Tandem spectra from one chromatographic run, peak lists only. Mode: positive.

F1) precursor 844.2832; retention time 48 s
245.075 / 8
347.145 / 5
402.117 / 4
424.097 / 3
443.174 / 9
687.241 / 6
773.233 / 4
844.282 / 100

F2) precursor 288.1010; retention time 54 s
109.076 / 3
110.070 / 3
137.096 / 9
141.102 / 5
150.103 / 100
151.104 / 8
194.095 / 11
196.108 / 99
197.111 / 6
240.099 / 6

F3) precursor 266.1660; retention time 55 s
83.049 / 4
101.060 / 6
109.077 / 27
110.075 / 4
151.086 / 15
169.098 / 3
193.015 / 3
209.128 / 100
223.147 / 3
251.140 / 47

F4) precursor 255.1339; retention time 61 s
110.059 / 8
126.077 / 10
135.091 / 77
136.098 / 25
177.107 / 7
189.138 / 100
190.142 / 19
217.131 / 8
235.144 / 56
236.146 / 11

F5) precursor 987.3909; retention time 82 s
156.074 / 13
267.103 / 6
285.120 / 18
328.118 / 5
384.188 / 6
457.155 / 7
475.166 / 11
604.217 / 13
703.288 / 5
987.388 / 100

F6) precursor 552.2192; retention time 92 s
126.092 / 6
165.098 / 23
166.084 / 14
211.107 / 42
235.108 / 9
321.102 / 6
325.100 / 9
349.095 / 6
367.112 / 100
368.114 / 14

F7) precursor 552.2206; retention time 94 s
165.099 / 11
166.084 / 9
211.105 / 40
235.106 / 7
295.128 / 9
325.098 / 12
349.103 / 10
367.111 / 100
368.118 / 8
385.116 / 8

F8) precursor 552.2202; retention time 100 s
165.100 / 19
166.084 / 15
189.123 / 14
211.105 / 50
253.117 / 9
321.108 / 9
325.101 / 16
367.111 / 100
368.115 / 12
385.119 / 11

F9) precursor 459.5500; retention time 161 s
110.071 / 20
119.048 / 12
129.103 / 20
136.075 / 100
137.080 / 14
167.092 / 10
187.070 / 9
195.089 / 14
235.144 / 14
239.113 / 13

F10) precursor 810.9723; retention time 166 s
126.055 / 17
128.070 / 32
138.054 / 48
168.064 / 26
170.080 / 84
188.091 / 100
200.055 / 15
218.066 / 28
421.147 / 23
608.232 / 31

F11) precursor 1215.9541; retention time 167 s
138.053 / 13
170.081 / 38
188.092 / 100
204.088 / 13
218.066 / 19
405.149 / 28
421.145 / 45
423.161 / 15
608.231 / 78
609.234 / 23

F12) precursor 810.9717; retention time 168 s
126.055 / 20
128.070 / 31
138.055 / 46
170.081 / 76
188.091 / 100
204.086 / 17
218.066 / 33
405.148 / 17
421.146 / 23
608.230 / 27

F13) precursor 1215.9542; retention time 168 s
128.069 / 14
170.080 / 51
188.091 / 100
204.087 / 21
218.066 / 21
405.152 / 26
421.145 / 43
423.159 / 15
608.230 / 91
609.234 / 21

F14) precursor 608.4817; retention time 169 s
126.054 / 22
128.070 / 40
138.055 / 100
146.081 / 18
168.066 / 17
170.081 / 97
188.092 / 82
189.094 / 11
200.055 / 11
218.065 / 24

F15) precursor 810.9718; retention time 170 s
126.054 / 15
128.070 / 24
138.054 / 43
168.066 / 18
170.081 / 71
188.092 / 100
204.087 / 14
218.066 / 26
421.146 / 24
608.231 / 29

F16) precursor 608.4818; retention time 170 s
126.055 / 28
128.070 / 46
138.055 / 100
146.081 / 16
168.066 / 18
170.081 / 96
171.084 / 11
188.091 / 82
200.055 / 15
218.066 / 26

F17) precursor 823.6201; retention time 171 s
128.070 / 30
138.055 / 73
168.065 / 22
170.081 / 93
188.092 / 100
218.065 / 30
421.146 / 27
608.231 / 25
630.214 / 24
646.177 / 25

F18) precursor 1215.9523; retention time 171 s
138.054 / 16
170.080 / 49
188.091 / 100
204.086 / 16
218.066 / 22
405.151 / 24
421.146 / 39
423.161 / 15
608.231 / 71
609.235 / 18

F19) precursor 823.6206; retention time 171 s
128.069 / 29
138.055 / 81
168.065 / 22
170.080 / 93
188.090 / 100
218.066 / 32
421.146 / 31
608.231 / 30
630.210 / 31
646.178 / 20

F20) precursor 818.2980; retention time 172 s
128.070 / 23
138.054 / 74
170.081 / 90
188.092 / 100
204.086 / 24
218.068 / 26
413.156 / 20
608.228 / 29
630.210 / 36
648.225 / 24

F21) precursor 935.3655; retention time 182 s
110.071 / 9
231.099 / 8
259.091 / 8
328.114 / 11
457.156 / 15
604.211 / 9
644.240 / 7
746.789 / 7
798.311 / 8
935.368 / 100

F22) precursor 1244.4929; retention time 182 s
267.112 / 3
413.174 / 20
475.167 / 6
524.214 / 4
542.219 / 6
604.212 / 6
641.301 / 4
703.270 / 5
1242.521 / 4
1244.491 / 100

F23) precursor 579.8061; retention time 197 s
102.055 / 30
106.050 / 33
110.071 / 67
129.103 / 24
194.094 / 21
199.072 / 18
217.084 / 52
239.113 / 56
267.109 / 100
362.187 / 29

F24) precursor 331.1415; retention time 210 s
95.060 / 32
110.071 / 7
112.086 / 13
121.028 / 67
128.082 / 36
138.065 / 13
204.066 / 17
211.120 / 100
212.121 / 11
331.143 / 10

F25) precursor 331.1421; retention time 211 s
95.061 / 36
110.071 / 5
112.086 / 10
121.029 / 66
128.083 / 32
204.066 / 19
211.120 / 100
212.122 / 9
274.159 / 6
331.141 / 13

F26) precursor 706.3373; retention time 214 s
70.066 / 13
129.104 / 18
147.075 / 8
173.128 / 9
185.093 / 12
213.088 / 27
244.097 / 16
251.101 / 8
288.120 / 100
289.126 / 11

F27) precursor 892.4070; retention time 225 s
184.073 / 13
229.092 / 100
328.161 / 73
329.163 / 16
361.180 / 13
568.261 / 24
628.342 / 47
629.342 / 16
791.398 / 12
892.410 / 16

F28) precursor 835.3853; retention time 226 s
141.102 / 12
169.096 / 16
186.123 / 100
214.118 / 75
345.160 / 19
361.181 / 18
628.337 / 61
629.345 / 25
791.405 / 28
792.419 / 12

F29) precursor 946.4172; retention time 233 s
342.129 / 62
441.199 / 35
457.156 / 29
585.218 / 33
684.284 / 100
685.287 / 53
703.338 / 19
797.370 / 61
798.370 / 27
946.419 / 72

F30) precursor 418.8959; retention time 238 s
84.082 / 6
86.097 / 20
103.053 / 10
120.080 / 100
121.084 / 8
129.102 / 30
130.086 / 10
233.165 / 8
244.130 / 6
390.202 / 7

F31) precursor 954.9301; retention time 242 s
245.076 / 69
402.113 / 74
531.159 / 66
632.208 / 61
697.231 / 57
715.240 / 75
786.279 / 100
787.277 / 47
892.424 / 61
893.412 / 41

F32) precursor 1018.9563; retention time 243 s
245.075 / 57
275.171 / 71
402.113 / 60
531.159 / 56
632.204 / 36
697.226 / 54
715.240 / 59
786.278 / 100
787.284 / 38
917.373 / 39

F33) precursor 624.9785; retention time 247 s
120.076 / 5
393.959 / 2
475.979 / 3
477.975 / 4
539.990 / 12
557.999 / 4
622.010 / 100
623.012 / 17

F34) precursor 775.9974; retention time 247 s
102.051 / 22
129.098 / 66
187.139 / 100
215.133 / 43
245.070 / 28
259.083 / 35
574.743 / 31
576.247 / 43
707.282 / 42
708.285 / 18

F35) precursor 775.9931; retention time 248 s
102.050 / 22
129.096 / 57
187.137 / 100
215.131 / 58
245.068 / 28
259.082 / 38
372.166 / 24
575.239 / 27
576.244 / 39
707.281 / 40

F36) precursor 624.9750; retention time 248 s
120.076 / 3
393.956 / 2
475.975 / 3
477.971 / 4
539.987 / 12
557.995 / 5
622.006 / 100
623.009 / 18

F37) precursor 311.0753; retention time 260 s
92.048 / 10
108.042 / 39
154.058 / 12
155.065 / 8
156.008 / 36
156.074 / 100
173.055 / 9
218.018 / 8
245.099 / 12
311.075 / 17

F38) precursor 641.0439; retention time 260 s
120.078 / 6
129.099 / 8
136.073 / 13
159.088 / 2
235.107 / 3
245.072 / 2
333.057 / 100
334.061 / 10
335.054 / 2
624.820 / 3

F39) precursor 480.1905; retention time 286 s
129.100 / 3
144.062 / 13
226.065 / 55
227.066 / 6
255.985 / 4
294.204 / 4
347.050 / 4
358.011 / 3
382.214 / 100
383.218 / 21

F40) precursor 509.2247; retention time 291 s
130.047 / 18
131.043 / 22
162.019 / 28
177.030 / 100
178.032 / 11
179.046 / 45
215.104 / 9
267.169 / 8
285.182 / 29
317.152 / 23

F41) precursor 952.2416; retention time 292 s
86.095 / 18
120.078 / 43
129.100 / 41
215.134 / 12
233.161 / 56
234.164 / 13
261.155 / 100
374.241 / 24
392.191 / 17
952.239 / 68

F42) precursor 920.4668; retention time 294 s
104.051 / 30
120.079 / 32
133.058 / 83
233.161 / 87
261.156 / 77
264.096 / 100
374.241 / 35
513.221 / 23
776.311 / 25
822.688 / 26

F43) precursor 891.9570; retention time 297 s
120.079 / 40
150.054 / 35
233.161 / 80
261.087 / 57
261.155 / 100
279.096 / 25
313.145 / 25
374.238 / 39
662.273 / 31
822.438 / 25

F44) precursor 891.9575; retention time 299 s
120.078 / 40
129.100 / 21
150.056 / 28
233.161 / 80
261.086 / 32
261.155 / 100
313.147 / 17
374.239 / 26
662.269 / 18
800.448 / 21

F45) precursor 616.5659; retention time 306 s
86.097 / 22
110.069 / 22
120.077 / 26
129.099 / 30
136.072 / 60
295.222 / 100
393.964 / 22
477.988 / 47
539.996 / 92
558.011 / 34

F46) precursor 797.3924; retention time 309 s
120.078 / 78
129.101 / 93
173.125 / 28
201.119 / 27
217.134 / 69
233.162 / 31
360.136 / 100
473.229 / 36
717.350 / 69
718.349 / 34

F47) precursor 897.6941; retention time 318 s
86.095 / 41
104.051 / 54
120.079 / 59
129.100 / 76
207.076 / 100
217.134 / 67
245.128 / 40
342.125 / 58
407.703 / 26
717.350 / 23

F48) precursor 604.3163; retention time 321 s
177.029 / 22
179.044 / 21
277.213 / 25
279.228 / 21
295.221 / 67
296.253 / 24
311.200 / 23
354.244 / 21
457.266 / 100
473.264 / 36

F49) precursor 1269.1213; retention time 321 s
120.080 / 35
259.103 / 23
261.085 / 25
360.150 / 34
378.160 / 58
431.188 / 51
662.273 / 100
663.274 / 30
776.314 / 25
1269.121 / 57

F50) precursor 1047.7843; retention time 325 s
120.078 / 100
129.100 / 43
259.103 / 46
277.115 / 22
360.149 / 32
378.161 / 46
431.184 / 40
800.449 / 52
899.513 / 24
1047.781 / 77

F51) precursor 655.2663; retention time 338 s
84.080 / 2
120.074 / 2
129.100 / 3
261.123 / 2
655.266 / 100

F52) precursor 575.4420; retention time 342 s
112.084 / 4
136.065 / 4
157.106 / 12
402.322 / 5
403.321 / 4
419.341 / 6
516.402 / 6
558.416 / 20
559.423 / 8
575.442 / 100

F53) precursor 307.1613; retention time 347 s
114.126 / 4
137.021 / 100
138.024 / 7
139.025 / 3
171.146 / 8
192.062 / 13
193.063 / 2
307.160 / 17

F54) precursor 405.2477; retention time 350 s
188.093 / 16
319.140 / 15
320.147 / 7
332.160 / 23
334.167 / 8
347.169 / 15
349.186 / 100
350.192 / 19
375.200 / 8
405.250 / 26

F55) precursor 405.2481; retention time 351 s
188.092 / 13
319.140 / 25
332.163 / 21
349.187 / 100
350.189 / 13
357.260 / 16
375.201 / 14
375.274 / 14
376.188 / 17
405.250 / 23

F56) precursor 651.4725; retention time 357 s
319.212 / 2
335.217 / 12
337.231 / 100
338.232 / 18
339.233 / 3

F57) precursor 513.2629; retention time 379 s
110.019 / 3
120.964 / 30
207.995 / 100
209.000 / 7
306.275 / 24
307.278 / 9
328.257 / 4
426.229 / 4
442.197 / 9
513.261 / 3

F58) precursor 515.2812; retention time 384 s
98.057 / 4
107.086 / 2
124.998 / 3
184.071 / 13
206.147 / 2
207.994 / 2
330.275 / 100
331.278 / 28

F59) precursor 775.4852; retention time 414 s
126.019 / 53
388.244 / 11
524.373 / 25
525.459 / 21
526.462 / 11
632.464 / 13
650.472 / 100
651.476 / 52
652.478 / 13
775.486 / 97

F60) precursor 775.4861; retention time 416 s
126.020 / 56
388.246 / 12
510.358 / 9
524.374 / 21
525.462 / 25
526.463 / 12
632.465 / 13
650.473 / 100
651.476 / 47
775.486 / 97

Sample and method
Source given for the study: food metagenome
Mass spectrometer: maXis
Sample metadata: extract: ethanol; material: turkey; method: C18 reversed-phase UHPLC, maXis Impact, positive mode
Project: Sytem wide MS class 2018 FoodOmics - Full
